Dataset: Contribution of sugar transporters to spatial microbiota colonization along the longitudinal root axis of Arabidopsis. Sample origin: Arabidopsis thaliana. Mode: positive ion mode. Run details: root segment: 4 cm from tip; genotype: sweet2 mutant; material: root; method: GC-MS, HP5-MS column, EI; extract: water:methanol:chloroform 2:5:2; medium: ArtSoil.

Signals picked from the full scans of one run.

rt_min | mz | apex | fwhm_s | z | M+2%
23.93 | 354.3 | 7.9e3 | 2 | - | -
23.93 | 214.1 | 7.5e3 | 2 | - | -
23.93 | 302.3 | 6.9e3 | 2 | - | -
23.93 | 115.0 | 6.7e3 | 3 | - | -
23.93 | 197.1 | 6.3e3 | 3 | - | -
23.93 | 169.1 | 5.7e3 | 3 | - | -
23.93 | 118.0 | 5.5e3 | 2 | - | -
23.93 | 179.1 | 5.4e3 | 3 | - | -
23.93 | 395.4 | 5.3e3 | 1 | - | -
23.93 | 288.2 | 5.2e3 | 2 | - | -
23.93 | 200.1 | 5.0e3 | 2 | - | -
23.93 | 196.1 | 4.9e3 | 2 | - | -
23.93 | 139.1 | 4.8e3 | 2 | - | -
23.93 | 367.3 | 4.6e3 | 2 | - | -
23.93 | 183.1 | 4.0e3 | 2 | - | -
23.93 | 289.2 | 3.5e3 | 2 | - | -
23.93 | 124.1 | 3.0e3 | 2 | - | -
23.93 | 248.2 | 3.0e3 | 2 | - | -
23.93 | 80.0 | 3.0e3 | 3 | - | -
23.93 | 353.3 | 2.9e3 | 2 | - | -
23.93 | 202.1 | 2.9e3 | 2 | - | -
23.93 | 328.1 | 2.9e3 | 4 | - | -
23.93 | 188.1 | 2.8e3 | 2 | - | -
23.93 | 339.3 | 2.7e3 | 2 | - | -
23.93 | 168.1 | 2.6e3 | 2 | - | -
23.93 | 167.1 | 2.6e3 | 2 | - | -
23.93 | 138.1 | 2.5e3 | 2 | - | -
23.93 | 250.1 | 2.5e3 | 2 | - | -
23.93 | 198.1 | 2.3e3 | 2 | - | -
23.93 | 180.0 | 2.0e3 | 3 | - | -
23.93 | 154.0 | 2.0e3 | 3 | - | -
23.93 | 222.1 | 2.0e3 | 3 | - | -
23.93 | 113.1 | 3.6e3 | 3 | - | -
23.93 | 301.2 | 3.3e3 | 2 | - | -
23.93 | 239.1 | 2.9e3 | 2 | - | -
23.93 | 370.3 | 2.1e3 | 2 | - | -
23.93 | 246.2 | 2.3e3 | 3 | - | -
24.02 | 215.1 | 2.0e3 | 3 | - | -
24.05 | 66.0 | 2.1e3 | 12 | - | -
24.35 | 66.0 | 2.0e3 | 27 | - | -
